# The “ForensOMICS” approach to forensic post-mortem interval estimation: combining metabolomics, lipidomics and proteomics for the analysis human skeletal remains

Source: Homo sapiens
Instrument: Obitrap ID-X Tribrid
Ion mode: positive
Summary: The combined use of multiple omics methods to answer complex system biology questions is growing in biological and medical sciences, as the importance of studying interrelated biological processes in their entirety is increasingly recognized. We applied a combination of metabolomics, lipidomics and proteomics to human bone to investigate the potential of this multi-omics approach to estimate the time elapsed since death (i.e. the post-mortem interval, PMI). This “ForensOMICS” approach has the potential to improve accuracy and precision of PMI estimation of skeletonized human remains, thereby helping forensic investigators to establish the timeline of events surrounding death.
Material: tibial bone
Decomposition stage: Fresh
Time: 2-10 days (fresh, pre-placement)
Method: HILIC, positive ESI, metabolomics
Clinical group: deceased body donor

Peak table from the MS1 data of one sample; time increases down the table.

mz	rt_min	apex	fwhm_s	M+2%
665.4177	6.53	3.8e5	40	-
753.4696	6.53	3.6e5	21	-
522.9998	6.53	3.3e5	40	-
567.0257	6.53	3.3e5	8	-
552.6849	6.53	2.9e5	19	-
775.9843	6.53	2.9e5	7	-
819.5088	6.53	2.8e5	12	-
582.0354	6.53	2.7e5	14	-
643.9061	6.53	2.7e5	20	-
625.7270	6.53	2.1e5	8	-
841.5216	6.53	1.8e5	18	-
864.0366	6.53	1.7e5	7	-
489.3134	6.53	1.6e5	13	-
732.4598	6.53	1.6e5	8	-
599.8801	6.53	1.6e5	19	-
173.4586	6.53	1.5e5	3	-
538.3438	6.53	1.4e5	29	-
423.2745	6.53	1.3e5	15	-
451.7889	6.53	1.3e5	6	-
428.7975	6.53	1.2e5	6	-
907.5614	6.53	1.2e5	11	-
445.2874	6.53	1.2e5	37	-
496.8140	6.53	1.2e5	8	-
655.0779	6.53	1.2e5	4	-
508.9930	6.53	1.1e5	25	-
467.8019	6.53	1.1e5	10	-
538.2860	6.53	8.4e4	5	-
641.0714	6.53	8.4e4	8	-
533.8408	6.53	8.3e4	9	-
187.1183	6.53	7.6e4	6	-
305.1561	6.53	7.5e4	11	-
945.6496	6.53	7.5e4	8	-
822.5721	6.53	6.9e4	5	-
779.0479	6.53	6.8e4	4	-
717.5209	6.53	6.7e4	4	-
254.1601	6.53	6.6e4	9	-
160.1075	6.53	6.2e4	13	-
510.8253	6.53	5.8e4	17	-
624.9558	6.53	5.7e4	9	-
929.5743	6.53	5.6e4	26	-
651.4826	6.53	5.6e4	8	-
269.1123	6.53	5.5e4	5	-
298.1389	6.53	5.5e4	15	-
342.1764	6.53	5.4e4	8	-
430.2639	6.53	5.1e4	40	-
695.5086	6.53	5.1e4	14	-
277.1900	6.53	5.0e4	3	-
518.3156	6.53	5.0e4	9	-
612.4247	6.53	4.9e4	4	-
471.2555	6.53	4.8e4	6	-
475.2175	6.53	4.8e4	6	-
490.8182	6.53	4.8e4	6	-
537.1916	6.55	5.5e4	6	-
229.1539	6.56	3.5e5	7	-
775.4828	6.56	3.0e5	23	-
596.7109	6.56	2.8e5	4	-
797.9973	6.56	2.3e5	19	-
621.8929	6.56	1.8e5	26	-
842.0234	6.56	1.8e5	15	-
611.3864	6.56	1.7e5	21	-
863.5348	6.56	1.5e5	15	-
640.4026	6.56	1.5e5	12	-
597.0453	6.56	1.4e5	11	-
885.5476	6.56	1.3e5	8	-
600.3814	6.56	7.4e4	28	-
697.4386	6.56	7.0e4	13	-
670.0878	6.56	6.8e4	14	-
880.6129	6.56	6.3e4	15	-
844.5854	6.56	5.7e4	11	-
688.9352	6.56	5.6e4	16	-
627.1003	6.56	5.0e4	12	-
538.0096	6.57	2.3e5	36	-
240.1011	6.57	8.7e4	6	-
784.4879	6.57	7.8e4	14	-
581.7011	6.58	2.4e5	29	-
393.2092	6.58	6.3e4	11	-
401.7631	6.58	5.7e4	44	-
553.3535	6.58	5.0e4	8	-
379.2485	6.59	4.8e4	42	-
582.3698	6.60	1.5e5	14	-
688.4334	6.60	1.3e5	26	-
611.7204	6.60	1.3e5	8	-
477.3090	6.60	1.2e5	56	-
134.1169	6.60	9.4e4	2	-
479.6425	6.60	9.2e4	8	-
524.3729	6.60	8.1e4	10	-
328.1965	6.60	6.5e4	7	-
594.9454	6.60	6.5e4	4	-
298.1137	6.60	5.6e4	7	-
655.7469	6.60	5.6e4	11	-
902.6259	6.60	5.2e4	3	-
258.1804	6.60	4.9e4	6	-
386.2032	6.60	6.9e4	6	-
156.0762	6.60	5.0e4	6	-
343.1606	6.60	4.8e4	14	-
567.6944	6.61	1.2e5	18	-
134.1171	6.65	2.4e5	5	-
261.1550	6.66	1.6e5	6	-
189.1228	6.66	1.1e5	6	-
171.0759	6.66	9.0e4	6	-
198.0868	6.66	6.5e4	6	-
199.0708	6.67	3.3e5	7	-
114.0546	6.67	5.8e4	7	-
254.0530	6.67	5.0e4	7	-
314.1814	6.68	3.3e5	6	-
142.0494	6.68	6.1e4	7	-
815.0755	6.68	5.7e4	8	-
157.0967	6.69	7.9e4	5	-
428.2132	6.71	1.3e5	8	-
120.1015	6.71	6.1e4	9	-
173.1279	6.72	1.6e5	6	-
302.1814	6.72	6.8e4	5	-
757.4182	6.72	5.0e4	5	-
127.0974	6.73	9.7e4	5	-
118.0970	6.74	1.4e5	4	-
245.1600	6.75	1.8e5	5	-
398.2029	6.75	9.9e4	6	-
571.2470	6.77	7.6e4	4	-
179.1173	6.77	6.9e4	7	-
160.1076	6.78	2.2e5	6	-
144.1015	6.78	1.5e5	5	-
734.3099	6.78	6.1e4	4	-
420.1847	6.78	5.6e4	5	-
114.0658	6.80	2.7e5	6	-
173.4599	6.80	2.4e5	6	-
126.0658	6.80	8.8e4	5	-
128.9503	6.80	5.0e4	75	-
112.0866	6.81	1.2e5	5	-
546.1394	6.81	7.9e4	5	-
151.0862	6.82	8.4e4	7	-
269.1125	6.82	7.8e4	5	-
513.2691	6.82	6.2e4	6	-
475.2179	6.82	6.2e4	5	-
554.3924	6.82	5.2e4	3	-
512.8209	6.85	3.0e5	22	-
489.8056	6.85	2.6e5	22	-
410.7875	6.85	2.5e5	3	-
469.7993	6.85	2.3e5	20	-
428.7977	6.85	1.1e5	9	-
568.7156	6.85	9.6e4	2	-
412.7829	6.85	9.4e4	5	-
537.1918	6.85	8.7e4	6	-
488.8214	6.85	7.7e4	5	-
451.8135	6.85	6.4e4	7	-
429.8093	6.85	5.5e4	20	-
588.7217	6.85	5.1e4	16	-
592.1446	6.85	5.0e4	6	-
538.2860	6.86	2.6e5	5	-
660.4831	6.86	2.6e5	15	-
154.1083	6.86	2.2e5	4	-
139.1225	6.86	6.9e4	16	-
190.1433	6.86	5.9e4	5	-
952.0876	6.86	4.8e4	5	-
739.5349	6.86	4.8e4	4	-
214.1544	6.87	2.1e5	5	-
412.2187	6.87	8.8e4	5	-
469.2397	6.87	5.4e4	7	-
258.1917	6.87	5.4e4	4	-
127.0723	6.90	1.0e5	6	-
568.3988	6.90	5.8e4	13	-
687.6385	6.91	1.1e5	8	-
132.1015	6.91	8.5e4	6	-
519.7760	6.91	5.8e4	27	-
157.1079	6.95	1.2e5	6	-
460.3111	6.95	8.9e4	4	-
513.8213	6.95	7.5e4	7	-
717.5217	6.95	6.0e4	11	-
629.4690	6.95	5.3e4	13	-
288.1657	6.96	3.0e5	4	-
173.4605	6.96	2.7e5	2	-
118.0858	6.96	2.4e5	40	-
143.9585	6.96	1.5e5	24	-
117.1382	6.96	1.1e5	26	-
226.1179	6.96	9.1e4	5	-
552.4816	6.96	8.7e4	4	-
286.1752	6.96	7.7e4	3	-
147.1123	6.96	7.5e4	13	-
571.7132	6.96	7.5e4	10	-
272.1233	6.96	6.6e4	19	-
140.9587	6.96	6.2e4	4	-
444.2559	6.96	6.0e4	4	-
382.1717	6.96	5.9e4	5	-
240.1799	6.96	5.7e4	14	-
607.4562	6.96	5.3e4	9	-
125.1069	6.96	5.0e4	5	-
203.1020	6.97	1.6e5	4	-
399.1981	6.97	1.5e5	4	-
328.2321	6.97	1.4e5	11	-
451.7891	6.97	1.3e5	9	-
372.2590	6.97	1.3e5	25	-
416.2849	6.97	1.2e5	9	-
162.1020	6.97	9.6e4	5	-
504.3368	6.97	9.5e4	4	-
111.0913	6.97	7.8e4	11	-
490.8178	6.97	7.2e4	4	-
124.0865	6.97	7.0e4	58	-
921.6888	6.97	6.6e4	4	-
729.5899	6.97	6.3e4	11	-
877.6627	6.97	6.2e4	5	-
641.0712	6.97	5.8e4	9	-
519.0415	6.97	5.6e4	4	-
673.4954	6.97	5.4e4	8	-
709.5134	6.97	5.3e4	4	-
479.6427	6.97	5.2e4	6	-
612.7600	6.97	5.2e4	3	-
439.2292	6.97	5.2e4	5	-
548.3629	6.97	5.1e4	9	-
598.0840	6.97	5.0e4	12	-
651.4827	6.97	4.9e4	24	-
112.0501	7.00	1.5e5	5	-
577.7423	7.00	1.4e5	12	-
173.4628	7.00	1.3e5	9	-
284.2059	7.00	9.8e4	18	-
483.2550	7.00	7.3e4	5	-
427.8137	7.02	1.4e5	15	-
146.1171	7.03	3.3e5	6	-
132.1127	7.03	1.7e5	4	-
525.2655	7.03	7.3e4	8	-
637.1129	7.03	5.5e4	4	-
597.7496	7.03	5.3e4	12	-
527.7141	7.03	5.2e4	28	-
666.4669	7.03	5.0e4	13	-
112.0865	7.03	4.8e4	7	-
144.0763	7.05	1.3e5	6	-
312.1545	7.05	1.2e5	6	-
239.1858	7.05	6.3e4	5	-
275.1957	7.05	4.8e4	6	-
352.1473	7.06	7.2e4	5	-
275.1705	7.08	1.3e5	3	-
464.6331	7.08	5.3e4	19	-
583.3219	7.10	5.4e4	5	-
226.1544	7.11	6.0e4	5	-
138.0545	7.11	5.6e4	5	-
184.9850	7.12	3.0e5	49	-
140.9952	7.12	1.2e5	37	-
141.9829	7.12	6.4e4	27	-
139.9874	7.13	1.7e5	38	-
186.9804	7.13	1.1e5	23	-
329.2287	7.13	7.8e4	5	-
145.9539	7.13	6.7e4	12	-
161.9691	7.13	6.2e4	24	-
280.8669	7.13	5.6e4	37	-
127.0862	7.14	9.0e4	8	-
217.1541	7.14	8.5e4	5	-
121.9657	7.14	5.2e4	128	-
142.9907	7.14	5.2e4	28	-
308.8866	7.16	6.4e4	56	-
487.8099	7.16	5.0e4	38	-
470.8107	7.18	3.6e5	27	-
521.7713	7.18	3.0e5	37	-
173.4626	7.18	1.5e5	4	-
587.7376	7.18	1.3e5	13	-
468.8152	7.18	9.6e4	8	-
369.1766	7.18	8.8e4	9	-
638.6987	7.18	8.3e4	10	-
301.8875	7.18	7.4e4	49	-
538.7977	7.18	5.6e4	4	-
173.1392	7.20	1.4e5	4	-
573.2977	7.20	6.9e4	4	-
618.3554	7.20	5.1e4	3	-
183.1122	7.21	5.8e4	5	-
426.2820	7.21	5.1e4	6	-
425.2140	7.23	9.1e4	5	-
181.0251	7.25	6.9e4	4	-
118.0858	7.29	2.9e5	26	-
330.1650	7.29	2.2e5	5	-
270.1076	7.29	1.1e5	6	-
349.1825	7.29	9.1e4	2	-
312.1545	7.29	9.0e4	5	-
393.2093	7.29	7.5e4	6	-
365.1569	7.29	7.0e4	3	-
658.4763	7.29	7.0e4	2	-
622.4416	7.29	6.9e4	5	-
305.1560	7.29	6.7e4	2	-
741.4643	7.29	6.6e4	5	-
437.2350	7.29	6.5e4	7	-
346.1826	7.29	6.3e4	5	-
496.2505	7.29	5.9e4	4	-
636.9631	7.29	5.3e4	2	-
636.7774	7.29	5.3e4	5	-
708.4416	7.29	5.2e4	8	-
644.4603	7.29	4.8e4	3	-
309.1160	7.29	4.8e4	5	-
173.4627	7.30	1.9e5	3	-
800.0573	7.30	6.8e4	5	-
173.4592	7.32	2.4e5	5	-
607.0930	7.32	1.5e5	3	-
792.5604	7.32	1.5e5	3	-
880.1101	7.32	1.3e5	3	-
660.9842	7.32	1.1e5	2	-
607.4566	7.32	9.9e4	2	-
563.7357	7.32	8.5e4	7	-
568.7340	7.32	8.4e4	2	-
722.5027	7.32	7.5e4	5	-
573.2343	7.32	7.1e4	5	-
651.4827	7.32	7.0e4	3	-
828.5144	7.32	6.7e4	5	-
673.4949	7.32	6.2e4	14	-
436.3983	7.32	6.0e4	2	-
594.2134	7.32	5.8e4	3	-
525.2657	7.32	5.5e4	5	-
379.2485	7.32	5.2e4	16	-
885.5470	7.32	5.0e4	11	-
540.4455	7.32	5.0e4	5	-
595.3071	7.33	1.1e5	3	-
572.2311	7.35	1.8e5	6	-
270.1916	7.35	6.7e4	4	-
603.1604	7.35	5.7e4	5	-
695.4369	7.36	1.1e5	3	-
670.9763	7.36	7.2e4	5	-
665.9735	7.36	6.1e4	5	-
412.7829	7.36	5.8e4	6	-
675.4230	7.36	5.2e4	3	-
636.7777	7.36	4.9e4	20	-
864.0356	7.36	4.8e4	3	-
145.0967	7.38	3.6e5	27	-
115.0861	7.38	1.5e5	4	-
173.4628	7.38	1.4e5	4	-
173.1027	7.38	1.2e5	5	-
740.4612	7.38	1.1e5	2	-
443.2242	7.38	1.0e5	4	-
646.4673	7.38	9.7e4	2	-
295.1754	7.38	8.5e4	3	-
539.3827	7.38	7.4e4	5	-
885.4481	7.38	6.8e4	2	-
313.1496	7.38	6.2e4	8	-
424.2186	7.38	6.0e4	5	-
594.9448	7.38	5.0e4	13	-
366.2019	7.39	7.6e4	6	-
441.2085	7.39	4.9e4	4	-
154.0970	7.41	5.2e4	5	-
476.2130	7.42	9.7e4	4	-
129.1018	7.44	2.5e5	5	-
229.1652	7.44	8.2e4	4	-
385.2442	7.45	7.9e4	4	-
387.2600	7.46	9.6e4	4	-
708.5091	7.47	5.0e4	15	-
582.2901	7.49	8.9e4	5	-
270.1916	7.49	8.8e4	5	-
143.1174	7.49	5.3e4	5	-
306.8912	7.51	1.4e5	57	-
126.0545	7.53	2.6e5	9	-
200.1388	7.53	2.1e5	5	-
640.4019	7.53	6.8e4	5	-
710.4459	7.53	6.7e4	2	-
458.2272	7.53	6.1e4	3	-
371.2034	7.53	5.5e4	5	-
680.8027	7.53	5.3e4	5	-
491.2236	7.53	5.0e4	5	-
274.1501	7.54	2.0e5	4	-
173.4611	7.54	1.6e5	5	-
464.2984	7.54	7.6e4	3	-
442.2287	7.57	5.2e4	4	-
309.1800	7.57	5.1e4	3	-
200.1275	7.58	1.9e5	5	-
735.2942	7.58	7.9e4	5	-
157.1079	7.61	5.2e4	4	-
682.9971	7.61	5.2e4	21	-
463.2544	7.61	5.2e4	6	-
274.1390	7.61	5.0e4	3	-
509.3333	7.62	1.4e5	4	-
460.3108	7.62	7.8e4	4	-
140.0814	7.62	6.9e4	5	-
118.0858	7.63	2.3e5	4	-
174.0381	7.63	1.2e5	5	-
372.2589	7.63	1.1e5	19	-
328.2321	7.63	1.1e5	18	-
695.5083	7.63	5.1e4	9	-
703.3386	7.64	5.1e4	3	-
115.0862	7.66	2.9e5	5	-
284.1706	7.68	8.6e4	4	-
185.1279	7.69	3.4e5	5	-
335.1317	7.69	2.8e5	5	-
256.1760	7.69	2.3e5	4	-
367.1609	7.69	2.1e5	4	-
498.2184	7.69	6.6e4	5	-
173.4587	7.69	6.5e4	4	-
582.0356	7.69	5.7e4	5	-
541.2716	7.69	5.1e4	4	-
358.2078	7.70	3.4e5	5	-
296.1232	7.70	8.4e4	5	-
295.1392	7.70	6.2e4	4	-
129.1018	7.70	4.8e4	7	-
572.2312	7.72	3.5e5	5	-
429.2448	7.72	3.4e5	4	-
595.3070	7.72	3.1e5	4	-
442.2401	7.72	1.6e5	4	-
522.9995	7.72	1.6e5	4	-
721.5051	7.72	8.8e4	4	-
603.1606	7.72	7.8e4	5	-
315.2131	7.72	6.3e4	5	-
563.7354	7.72	5.9e4	12	-
475.2177	7.72	5.7e4	3	-
844.0822	7.72	5.6e4	8	-
688.4333	7.72	5.5e4	11	-
783.5594	7.72	5.1e4	6	-
594.2129	7.73	7.1e4	5	-
210.1230	7.75	9.0e4	4	-
118.0858	7.76	2.6e5	8	-
297.1912	7.76	2.1e5	4	-
